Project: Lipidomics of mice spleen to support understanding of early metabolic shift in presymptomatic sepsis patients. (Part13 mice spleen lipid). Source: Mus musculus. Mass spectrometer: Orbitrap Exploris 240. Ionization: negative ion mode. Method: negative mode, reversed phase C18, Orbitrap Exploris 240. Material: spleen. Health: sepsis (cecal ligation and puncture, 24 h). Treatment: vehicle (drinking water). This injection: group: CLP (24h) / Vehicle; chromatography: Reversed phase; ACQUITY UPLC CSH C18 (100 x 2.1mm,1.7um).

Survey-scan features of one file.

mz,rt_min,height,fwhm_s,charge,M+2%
798.529,5.53,3.8e5,7,1,-
925.505,5.53,3.6e5,5,1,-
987.475,5.53,1.9e5,5,1,-
789.144,5.54,7.4e5,5,1,52
928.014,5.54,2.8e5,5,1,99
902.114,5.54,2.7e5,6,-,-
903.114,5.54,2.7e5,6,1,48
955.123,5.54,2.1e5,18,-,-
938.044,5.54,1.9e5,5,1,70
671.099,5.54,1.8e5,5,-,-
892.008,5.54,1.7e5,5,-,-
892.082,5.55,4.3e5,10,1,97
833.035,5.55,3.8e5,5,1,88
815.138,5.55,3.6e5,5,1,47
831.112,5.55,3.1e5,5,-,-
902.037,5.55,3.0e5,5,1,34
866.007,5.55,2.0e5,5,1,-
876.038,5.57,4.5e5,6,1,-
901.038,5.57,3.1e5,6,-,-
203.087,5.58,3.3e5,6,-,-
893.009,5.58,2.8e5,5,1,58
891.008,5.58,2.8e5,6,-,-
811.128,5.58,2.1e5,5,1,-
205.840,5.64,3.9e5,47,-,-
884.056,5.64,2.4e5,20,-,-
261.892,5.64,2.1e5,44,-,-
215.868,5.65,3.2e5,39,-,-
1020.018,5.66,8.3e5,7,1,48
1018.020,5.66,5.6e5,9,1,-
1028.049,5.67,1.5e6,6,1,-
956.153,5.67,6.5e5,6,1,79
931.130,5.67,5.2e5,9,1,-
341.049,5.67,2.9e5,46,-,-
849.111,5.67,2.6e5,6,1,65
1055.129,5.67,1.9e5,5,1,78
1066.024,5.67,1.8e5,5,1,60
983.051,5.67,1.7e5,5,1,85
942.547,5.67,1.7e5,12,1,20
1007.148,5.69,1.0e6,7,1,-
1038.078,5.69,7.5e5,6,1,75
929.132,5.69,4.4e5,9,1,-
755.133,5.69,1.9e5,7,1,48
874.559,5.70,1.5e6,14,1,17
219.845,5.70,8.2e5,46,-,-
255.822,5.71,2.2e5,39,-,-
257.819,5.71,1.9e5,64,-,-
951.522,5.71,1.9e5,7,1,-
833.518,5.72,3.4e5,7,1,-
299.002,5.72,2.5e5,50,-,-
857.131,5.74,9.6e5,5,1,-
210.950,5.74,5.2e5,46,-,-
256.955,5.74,4.9e5,76,-,-
779.115,5.74,3.6e5,5,1,94
221.025,5.74,3.1e5,46,-,-
760.492,5.74,3.1e5,5,1,-
858.069,5.74,2.7e5,6,1,44
493.242,5.74,2.5e5,70,1,-
848.039,5.75,1.1e6,5,1,82
824.544,5.75,1.0e6,12,1,15
789.144,5.75,8.2e5,5,1,53
774.528,5.75,6.4e5,8,1,13
810.507,5.75,5.3e5,7,1,16
870.001,5.75,4.2e5,7,1,49
881.030,5.75,3.2e5,5,1,-
868.003,5.75,3.1e5,7,-,-
821.533,5.75,2.8e5,5,1,-
829.980,5.75,2.5e5,7,1,63
862.099,5.75,2.0e5,6,1,57
801.119,5.75,2.0e5,6,-,-
917.098,5.75,1.9e5,6,1,-
802.121,5.75,1.8e5,5,-,-
838.011,5.76,1.1e6,7,1,109
817.158,5.76,6.4e5,6,1,63
952.051,5.76,5.4e5,5,1,86
937.998,5.76,3.3e5,5,1,96
919.074,5.76,2.4e5,6,1,80
827.982,5.76,2.1e5,6,1,-
728.108,5.76,2.0e5,6,1,39
962.080,5.76,1.7e5,5,1,99
948.024,5.76,1.7e5,6,1,60
502.137,5.76,1.6e5,32,-,-
863.162,5.77,1.0e6,5,1,69
207.837,5.77,4.1e5,47,-,-
979.130,5.77,3.8e5,5,1,66
747.116,5.77,3.2e5,5,1,26
853.135,5.77,2.4e5,5,1,91
727.108,5.77,2.3e5,5,-,-
880.152,5.77,2.1e5,6,-,-
655.067,5.77,2.0e5,6,-,-
990.028,5.77,1.8e5,7,1,54
881.153,5.77,1.8e5,5,1,39
944.019,5.78,3.9e5,6,1,54
942.022,5.78,3.1e5,5,1,-
221.842,5.81,5.0e5,46,-,-
217.866,5.82,2.1e5,39,-,-
935.125,5.83,2.5e5,8,1,46
983.051,5.83,1.9e5,7,1,86
1038.078,5.84,1.1e6,6,1,82
931.130,5.84,9.7e5,7,1,58
956.151,5.84,9.1e5,7,1,83
929.132,5.84,8.8e5,7,-,-
930.132,5.84,8.6e5,7,-,-
849.111,5.84,4.0e5,6,1,81
877.144,5.84,2.3e5,5,1,19
1066.025,5.84,1.8e5,6,1,67
1055.129,5.84,1.7e5,6,1,-
952.139,5.85,2.0e5,8,-,-
965.157,5.85,1.8e5,6,1,78
733.550,5.86,3.3e5,7,1,12
788.073,5.88,1.3e6,5,1,72
770.013,5.88,7.3e5,6,1,56
768.016,5.88,5.4e5,6,1,-
798.101,5.88,3.3e5,5,1,43
741.154,5.88,2.1e5,5,1,-
882.058,5.88,1.7e5,16,-,-
808.513,5.89,4.7e5,11,1,-
859.533,5.91,4.6e5,6,1,-
909.549,5.93,2.3e5,7,1,-
939.161,5.95,5.6e5,7,1,80
894.084,5.95,3.0e5,12,-,-
895.011,5.96,2.2e5,5,1,-
758.497,5.97,7.2e5,7,1,-
831.113,5.97,4.7e5,6,1,80
802.122,5.97,3.9e5,7,-,-
928.016,5.97,2.6e5,6,-,-
914.009,5.97,2.2e5,7,1,102
800.544,5.98,1.5e6,13,1,13
891.009,5.98,4.8e5,7,1,94
905.978,5.98,4.0e5,6,1,82
866.008,5.98,3.9e5,6,1,-
892.085,5.98,3.7e5,11,1,-
815.140,5.98,3.7e5,5,1,-
1487.284,5.98,3.5e5,4,1,-
876.040,5.98,3.2e5,6,1,-
905.111,5.98,2.8e5,7,1,50
901.038,5.98,2.4e5,5,1,57
833.034,5.98,2.2e5,5,1,79
672.100,5.98,2.0e5,5,1,35
903.980,5.99,3.0e5,6,1,-
671.099,5.99,2.7e5,6,-,-
930.015,5.99,2.6e5,6,1,43
903.115,5.99,2.5e5,8,1,-
895.083,5.99,2.2e5,9,1,-
826.063,5.99,1.9e5,5,1,37
868.533,5.99,1.6e5,7,1,-
929.018,6.00,2.0e5,6,-,-
956.120,6.05,2.7e5,4,1,-
229.921,6.05,1.9e5,44,-,-
844.013,6.06,4.5e5,3,1,-
502.137,6.06,1.9e5,6,1,-
817.151,6.07,6.2e5,4,1,61
846.011,6.07,5.3e5,4,1,63
828.562,6.07,3.5e5,6,-,-
914.053,6.07,2.2e5,3,-,-
900.574,6.07,2.1e5,7,-,-
888.151,6.07,1.6e5,3,-,-
874.099,6.08,5.6e5,5,1,51
878.123,6.08,3.4e5,3,1,68
686.171,6.08,1.6e5,3,-,-
918.547,6.09,5.3e5,8,1,-
840.531,6.09,2.1e5,5,-,-
773.205,6.10,3.7e5,5,1,44
997.047,6.10,2.5e5,3,-,-
965.107,6.10,2.3e5,3,-,-
683.172,6.11,7.4e5,5,-,-
824.544,6.11,6.3e5,7,1,-
684.172,6.11,6.1e5,5,1,-
1018.085,6.11,5.2e5,11,-,-
980.078,6.11,2.4e5,4,-,-
567.087,6.11,1.8e5,3,-,-
595.121,6.12,1.1e6,5,-,-
952.175,6.12,9.9e5,11,1,-
972.097,6.12,4.5e5,5,-,-
639.126,6.12,4.0e5,3,-,-
998.160,6.12,4.0e5,10,-,-
980.517,6.12,3.1e5,6,-,-
854.495,6.12,2.6e5,5,-,-
981.077,6.13,5.4e5,11,-,-
736.492,6.13,5.4e5,5,-,-
1017.085,6.13,4.2e5,12,-,-
897.204,6.14,1.2e6,8,1,-
953.122,6.14,6.3e5,15,-,-
911.193,6.14,4.8e5,5,-,-
989.207,6.14,4.3e5,6,1,-
201.071,6.14,3.7e5,7,-,-
219.557,6.14,2.2e5,6,-,-
945.203,6.15,8.6e5,8,1,-
203.074,6.15,6.6e5,7,-,-
993.051,6.15,4.8e5,6,-,-
997.161,6.15,4.3e5,9,-,-
932.134,6.15,3.8e5,10,1,-
914.190,6.15,3.2e5,6,-,-
570.846,6.15,2.3e5,17,-,-
983.079,6.15,2.2e5,14,-,-
902.216,6.17,8.1e5,7,-,-
879.325,6.17,7.4e5,6,-,-
980.134,6.17,4.6e5,10,-,-
923.105,6.17,4.3e5,8,-,-
581.140,6.17,3.9e5,6,-,-
317.072,6.17,3.9e5,5,-,-
227.495,6.17,3.4e5,6,-,-
998.043,6.17,2.3e5,8,-,-
994.047,6.18,9.1e5,13,1,-
804.106,6.18,8.5e5,5,-,-
805.104,6.18,7.1e5,5,1,-
655.158,6.18,4.7e5,6,-,-
243.053,6.18,4.6e5,5,-,-
921.104,6.18,3.9e5,10,-,-
960.134,6.18,3.9e5,10,1,67
227.492,6.18,3.5e5,7,-,-
219.307,6.18,3.3e5,6,-,-
999.161,6.18,2.9e5,6,-,-
954.122,6.19,7.7e5,8,1,48
931.134,6.19,7.1e5,8,-,-
913.191,6.19,4.3e5,6,-,-
922.106,6.19,3.7e5,8,-,-
912.195,6.19,3.7e5,5,-,-
979.078,6.19,3.6e5,16,-,-
1019.082,6.19,3.5e5,11,-,-
803.104,6.20,1.0e6,6,-,-
971.100,6.20,1.0e6,12,1,-
745.503,6.20,3.6e5,8,-,-
339.199,6.20,2.7e5,3,-,-
979.133,6.21,9.2e5,10,-,-
997.047,6.21,4.0e5,7,-,-
1026.113,6.21,3.1e5,8,-,-
823.549,6.23,6.2e5,6,-,-
1016.085,6.23,5.7e5,12,-,-
980.077,6.23,3.4e5,9,-,-
1015.165,6.23,2.1e5,5,-,-
965.109,6.23,1.9e5,3,-,-
982.078,6.24,2.5e5,11,-,-
954.075,6.24,2.3e5,4,-,-
964.061,6.25,1.8e5,3,-,-
996.045,6.26,6.3e5,14,-,-
992.048,6.26,5.2e5,16,-,-
769.147,6.27,3.4e5,4,-,-
248.900,6.28,1.8e5,11,-,-
1369.350,6.30,1.1e6,6,1,65
742.155,6.30,4.4e5,8,-,-
641.126,6.30,4.0e5,5,-,-
833.119,6.30,2.9e5,6,-,-
776.065,6.30,2.5e5,5,-,-
841.071,6.30,2.4e5,7,-,-
766.096,6.30,2.0e5,7,-,-
755.174,6.31,8.6e5,7,1,66
773.067,6.31,5.6e5,6,1,-
806.042,6.31,4.7e5,6,-,-
807.042,6.31,4.1e5,6,-,-
834.116,6.31,3.1e5,6,-,-
814.194,6.31,2.9e5,5,-,-
767.094,6.31,2.8e5,7,-,-
1420.259,6.31,2.3e5,5,1,-
523.080,6.32,1.3e6,7,1,-
1367.350,6.32,9.6e5,5,1,-
871.533,6.32,4.9e5,6,1,-
744.151,6.32,3.3e5,6,-,-
878.077,6.32,3.0e5,7,1,-
832.119,6.32,2.9e5,6,-,-
842.146,6.32,1.9e5,5,-,-
773.202,6.32,1.8e5,6,-,-
720.107,6.32,1.8e5,6,-,-
639.127,6.33,7.2e5,6,1,-
771.146,6.33,6.0e5,8,-,-
831.043,6.33,4.6e5,7,1,88
868.048,6.33,4.3e5,7,-,-
768.189,6.33,3.2e5,8,1,-
201.071,6.33,3.1e5,7,-,-
743.153,6.33,2.9e5,8,-,-
389.076,6.33,2.9e5,4,-,-
249.978,6.33,2.8e5,16,-,-
813.192,6.33,2.7e5,8,-,-
1024.506,6.33,2.5e5,5,-,-
754.179,6.33,2.4e5,5,-,-
417.071,6.33,1.8e5,6,-,-
809.984,6.33,1.7e5,5,-,-
772.147,6.34,5.7e5,6,1,41
816.070,6.34,4.1e5,8,1,-
775.067,6.34,3.8e5,7,-,-
1020.019,6.34,2.8e5,7,-,-
771.517,6.34,2.7e5,7,-,-
816.531,6.34,2.6e5,5,-,-
843.150,6.34,2.4e5,6,-,-
947.017,6.34,2.4e5,6,1,-
969.169,6.34,1.8e5,8,-,-
894.548,6.35,4.4e5,8,1,-
812.545,6.35,3.6e5,7,-,-
804.102,6.35,2.9e5,5,-,-
849.117,6.35,2.5e5,7,-,-
850.117,6.35,2.1e5,4,1,-
434.872,6.35,2.0e5,6,-,-
853.134,6.36,4.6e5,6,1,93
805.103,6.36,4.0e5,5,-,-
956.517,6.36,3.1e5,6,-,-
870.046,6.36,2.8e5,9,-,-
784.512,6.36,2.6e5,9,-,-
932.146,6.36,2.6e5,9,-,-
1039.079,6.36,1.8e5,5,-,-
1038.079,6.36,1.7e5,6,-,-
933.125,6.37,1.2e6,10,1,78
944.020,6.37,7.9e5,10,1,55
942.022,6.37,6.8e5,5,1,-
1009.129,6.37,3.7e5,7,1,84
929.132,6.37,2.3e5,6,-,-
952.051,6.38,1.3e6,10,1,106
962.076,6.38,9.3e5,10,1,59
1028.049,6.38,3.6e5,7,1,95
880.153,6.38,3.2e5,7,1,85
930.133,6.38,2.2e5,5,-,-
1018.021,6.38,2.2e5,5,1,-
878.129,6.38,1.9e5,7,-,-
993.050,6.38,1.8e5,7,-,-
1021.020,6.38,1.8e5,5,-,-
1007.148,6.39,2.8e5,9,1,-
299.002,6.39,1.9e5,7,-,-
215.868,6.40,3.0e5,8,-,-
221.025,6.40,2.6e5,14,-,-
712.492,6.41,1.9e5,8,1,-
1102.069,6.41,1.8e5,5,1,-
493.242,6.42,2.0e5,8,1,-
210.950,6.44,4.8e5,10,-,-
256.955,6.44,4.0e5,10,-,-
341.049,6.44,2.2e5,10,-,-
255.822,6.44,1.7e5,6,-,-
257.819,6.44,1.7e5,8,-,-
219.845,6.45,6.0e5,8,-,-
207.837,6.45,4.0e5,8,-,-
205.840,6.45,3.7e5,8,-,-
221.842,6.45,3.7e5,8,-,-
217.865,6.45,2.1e5,7,-,-
769.148,6.45,2.1e5,5,1,-
778.044,6.45,2.1e5,5,1,99
892.084,6.45,1.6e5,7,-,-
229.921,6.45,1.6e5,6,-,-
209.834,6.45,1.6e5,7,-,-
870.557,6.50,5.2e5,7,-,-
886.051,6.50,2.7e5,3,-,-
830.494,6.50,2.1e5,3,-,-
826.100,6.51,6.6e5,9,-,-
773.142,6.51,5.8e5,6,-,-
833.120,6.51,3.7e5,3,-,-
866.161,6.51,2.7e5,3,-,-
868.047,6.52,1.0e6,7,1,79
817.072,6.52,9.1e5,7,-,-
878.076,6.52,8.5e5,8,1,66
725.143,6.52,8.2e5,7,-,-
863.163,6.52,8.2e5,6,1,-
1421.263,6.52,7.3e5,6,-,-
758.171,6.52,6.2e5,6,-,-
806.039,6.52,5.6e5,6,-,-
772.146,6.52,4.7e5,7,-,-
773.533,6.53,1.4e6,6,1,-
869.554,6.53,1.1e6,6,-,-
831.042,6.53,8.7e5,6,1,-
203.074,6.53,8.0e5,8,-,-
201.071,6.53,6.2e5,7,-,-
843.148,6.53,5.4e5,9,1,-
742.154,6.53,4.9e5,3,-,-
754.177,6.53,4.4e5,6,-,-
773.068,6.54,1.3e6,8,-,-
841.071,6.54,6.7e5,7,-,-
842.070,6.54,6.3e5,5,-,-
767.093,6.54,5.0e5,4,-,-
769.188,6.54,4.3e5,3,-,-
227.496,6.54,3.5e5,7,-,-
774.144,6.54,3.3e5,6,-,-
310.931,6.54,2.7e5,19,-,-
775.066,6.56,1.4e6,8,1,-
774.069,6.56,1.2e6,8,-,-
816.071,6.56,1.1e6,7,-,-
751.159,6.56,1.1e6,6,1,59
1422.260,6.56,8.9e5,6,1,-
771.145,6.56,7.7e5,7,-,-
876.573,6.56,7.3e5,7,-,-
768.188,6.56,4.1e5,7,-,-
898.083,6.56,3.3e5,6,-,-
611.132,6.57,1.2e6,5,1,-
567.088,6.57,1.1e6,7,1,-
842.146,6.57,8.1e5,8,-,-
750.164,6.57,7.2e5,8,-,-
783.061,6.57,4.3e5,9,-,-
849.121,6.58,6.5e5,7,-,-
827.100,6.58,6.5e5,5,-,-
1420.261,6.58,6.3e5,6,-,-
227.492,6.58,5.5e5,7,-,-
896.082,6.58,4.1e5,7,-,-
832.092,6.59,9.6e5,9,-,-
1009.146,6.59,3.8e5,5,-,-
783.100,6.60,3.3e5,3,-,-
592.193,6.61,4.3e5,3,-,-
1007.149,6.61,4.3e5,5,-,-
590.197,6.62,4.5e5,3,-,-
591.199,6.62,3.4e5,3,-,-
569.195,6.63,8.2e5,6,1,-
544.194,6.63,5.0e5,7,-,-
229.920,6.63,3.5e5,7,-,-
850.111,6.63,3.0e5,5,-,-
788.544,6.63,2.7e5,3,1,-
227.894,6.63,2.5e5,7,-,-
865.160,6.63,1.9e5,4,-,-
